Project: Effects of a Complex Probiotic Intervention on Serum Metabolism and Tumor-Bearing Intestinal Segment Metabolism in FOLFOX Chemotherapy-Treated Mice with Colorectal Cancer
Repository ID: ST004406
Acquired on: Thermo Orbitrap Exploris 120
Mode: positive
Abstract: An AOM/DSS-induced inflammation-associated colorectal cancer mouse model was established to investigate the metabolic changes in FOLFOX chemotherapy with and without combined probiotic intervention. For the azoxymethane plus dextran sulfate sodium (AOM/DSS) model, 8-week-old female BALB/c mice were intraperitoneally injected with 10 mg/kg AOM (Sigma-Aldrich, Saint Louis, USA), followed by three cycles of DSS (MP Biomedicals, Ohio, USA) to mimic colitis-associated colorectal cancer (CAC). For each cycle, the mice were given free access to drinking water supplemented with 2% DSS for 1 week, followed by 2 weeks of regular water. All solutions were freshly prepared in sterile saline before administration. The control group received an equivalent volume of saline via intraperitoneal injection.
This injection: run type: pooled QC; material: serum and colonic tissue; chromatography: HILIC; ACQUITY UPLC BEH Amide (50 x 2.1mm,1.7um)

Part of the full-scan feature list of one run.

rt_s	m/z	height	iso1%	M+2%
121	554.391	2.6e6	-	-
121	506.325	1.6e6	-	-
121	987.640	9.5e5	-	-
121	186.222	5.7e5	-	-
122	492.309	2.6e6	-	-
122	440.336	2.6e6	-	-
122	516.306	1.9e6	-	-
122	995.607	1.6e6	-	-
122	971.609	1.4e6	-	-
122	532.281	1.2e6	-	-
122	370.260	6.7e5	-	-
122	226.159	4.2e5	-	-
122	516.249	2.5e6	27	-
122	582.320	1.8e6	38	-
122	490.291	1.7e6	31	-
122	138.055	1.4e6	-	-
122	574.316	1.2e6	38	-
122	813.683	1.2e6	47	-
122	731.606	8.5e5	42	-
122	722.373	7.1e5	-	-
122	377.146	7.0e5	-	-
122	705.584	6.6e5	-	-
122	812.544	5.5e5	-	-
122	114.091	3.8e5	-	-
122	921.590	3.3e5	-	-
122	300.217	2.7e5	-	-
123	504.343	3.5e6	29	-
123	784.584	2.9e6	44	-
123	540.367	2.6e6	34	-
123	291.070	2.4e6	14	-
123	834.601	2.4e6	52	-
123	492.249	2.4e6	-	-
123	584.371	2.0e6	37	-
123	562.326	1.8e6	-	-
123	907.577	1.8e6	-	-
123	506.265	1.5e6	-	-
123	436.282	1.4e6	-	-
123	466.329	1.2e6	-	-
123	538.386	1.0e6	35	-
123	313.273	9.0e5	-	-
123	508.412	7.3e5	-	-
123	170.117	7.3e5	-	-
123	533.324	6.9e5	-	-
123	171.149	6.4e5	-	-
123	466.293	6.0e5	-	-
123	88.076	5.6e5	-	-
123	498.257	5.6e5	-	-
123	734.571	5.6e5	-	-
123	832.584	5.0e5	-	-
123	701.559	4.5e5	-	-
123	149.023	4.0e5	-	-
123	550.386	3.5e5	-	-
123	570.349	3.4e5	-	-
123	188.128	3.0e5	-	-
123	684.204	3.0e5	-	-
123	524.319	2.9e5	-	-
123	909.544	2.5e5	-	-
123	514.294	2.1e5	-	-
123	102.055	1.6e5	-	-
124	412.306	2.7e6	20	-
124	174.103	2.5e6	8	-
124	558.320	2.5e6	32	20
124	248.168	1.6e6	13	-
124	452.277	9.3e5	25	-
124	231.141	5.8e5	-	-
124	588.365	5.0e5	-	-
124	514.230	4.7e5	-	-
124	490.327	4.3e5	-	-
124	326.196	3.8e5	-	-
124	566.323	3.7e5	-	-
124	342.336	3.2e5	-	-
124	219.076	3.1e5	-	-
124	310.201	3.1e5	-	-
124	128.071	2.3e5	-	-
124	92.037	2.1e5	-	-
124	288.217	2.7e6	16	-
124	358.259	1.7e6	21	-
124	86.096	7.6e5	-	-
124	452.313	6.1e5	-	-
124	479.230	5.7e5	28	-
124	925.520	3.9e5	55	-
124	622.291	3.8e5	-	-
124	211.039	3.7e5	-	-
124	275.143	3.3e5	-	-
124	130.065	3.1e5	-	-
124	203.082	3.0e5	-	-
124	381.254	2.9e5	-	-
124	315.134	2.9e5	-	-
124	159.076	2.9e5	-	-
124	920.587	2.4e5	-	-
124	526.351	2.3e5	-	-
124	162.066	2.3e5	-	-
124	129.102	2.2e5	-	-
124	195.061	1.8e5	-	-
124	161.071	1.4e5	-	-
125	118.032	1.2e6	-	-
125	169.076	1.2e6	-	-
125	85.076	9.0e5	-	-
125	606.319	4.8e5	-	-
125	462.335	4.5e5	-	-
125	84.044	3.3e5	-	-
125	658.287	3.0e5	39	-
125	99.055	2.4e5	-	-
125	140.118	2.4e5	-	-
125	410.290	2.1e5	-	-
125	196.081	1.8e5	-	-
125	279.093	1.1e5	-	-
125	327.078	7.4e4	-	-
126	240.102	2.6e6	17	-
126	440.314	2.3e6	24	-
126	583.256	6.7e5	37	-
126	171.092	4.0e5	-	-
126	248.132	3.8e5	-	-
126	716.437	2.5e5	36	-
126	101.071	2.2e5	-	-
126	130.159	2.2e5	-	-
126	172.087	1.7e5	-	-
126	228.196	1.6e5	-	-
126	352.151	1.2e5	-	-
126	385.343	1.1e5	-	-
126	187.071	9.0e4	-	-
126	388.306	3.2e6	23	-
126	128.082	9.5e5	-	-
126	297.145	8.2e5	-	-
126	332.218	7.9e5	17	-
126	114.066	7.2e5	-	-
126	552.403	6.6e5	26	-
126	107.049	2.9e5	-	-
126	177.066	2.4e5	-	-
126	356.243	1.7e5	-	-
126	354.200	1.5e5	-	-
126	738.951	1.4e5	-	-
126	370.175	1.3e5	-	-
126	230.121	1.2e5	-	-
126	212.092	1.2e5	-	-
126	184.003	1.2e5	-	-
126	132.077	1.1e5	-	-
126	438.379	9.6e4	-	-
126	113.046	9.5e4	-	-
126	199.108	8.3e4	-	-
126	112.896	8.0e4	-	-
126	512.415	7.7e4	-	-
126	195.123	7.5e4	-	-
126	758.223	6.8e4	-	-
127	384.275	3.3e6	23	-
127	125.071	1.3e6	7	-
127	319.127	1.1e6	13	-
127	534.320	9.1e5	27	-
127	582.318	8.0e5	-	-
127	286.201	5.9e5	16	-
127	335.101	5.8e5	-	-
127	598.291	5.1e5	-	-
127	122.071	4.9e5	-	-
127	97.076	3.8e5	-	-
127	158.129	2.9e5	-	-
127	441.381	2.6e5	-	-
127	155.118	1.7e5	-	-
127	145.076	1.4e5	-	-
127	290.269	1.1e5	-	-
127	124.039	9.7e4	-	-
127	147.055	9.2e4	-	-
127	158.060	8.3e4	-	-
127	202.180	8.3e4	-	-
127	137.071	7.7e4	-	-
127	166.061	7.0e4	-	-
128	562.350	1.9e6	29	7
128	279.134	1.4e6	-	-
128	524.278	9.1e5	30	-
128	258.109	5.7e5	-	-
128	274.274	5.3e5	-	-
128	279.159	4.5e5	-	-
128	126.066	4.1e5	-	-
128	536.372	3.0e5	-	-
128	542.289	2.6e5	-	-
128	111.092	2.1e5	-	-
128	135.092	1.9e5	-	-
128	276.090	1.7e5	-	-
128	554.383	1.5e5	-	-
128	206.118	1.4e5	-	-
128	115.050	1.2e5	-	-
128	246.197	7.2e4	-	-
128	226.180	6.7e4	-	-
128	512.371	1.2e6	27	-
128	273.181	3.1e5	-	-
128	510.320	2.6e5	-	-
128	180.066	2.1e5	-	-
128	166.038	1.9e5	-	-
128	296.064	1.8e5	-	-
128	280.090	1.4e5	-	-
128	202.107	8.0e4	-	-
129	578.322	5.6e5	-	-
129	550.314	3.5e5	-	-
129	186.113	2.6e5	-	-
129	382.259	2.3e5	-	-
129	532.338	7.6e4	-	-
129	174.128	7.2e4	-	-
129	299.118	6.2e4	-	-
130	536.335	2.0e6	28	-
130	500.278	1.0e6	24	-
130	413.349	6.5e5	-	-
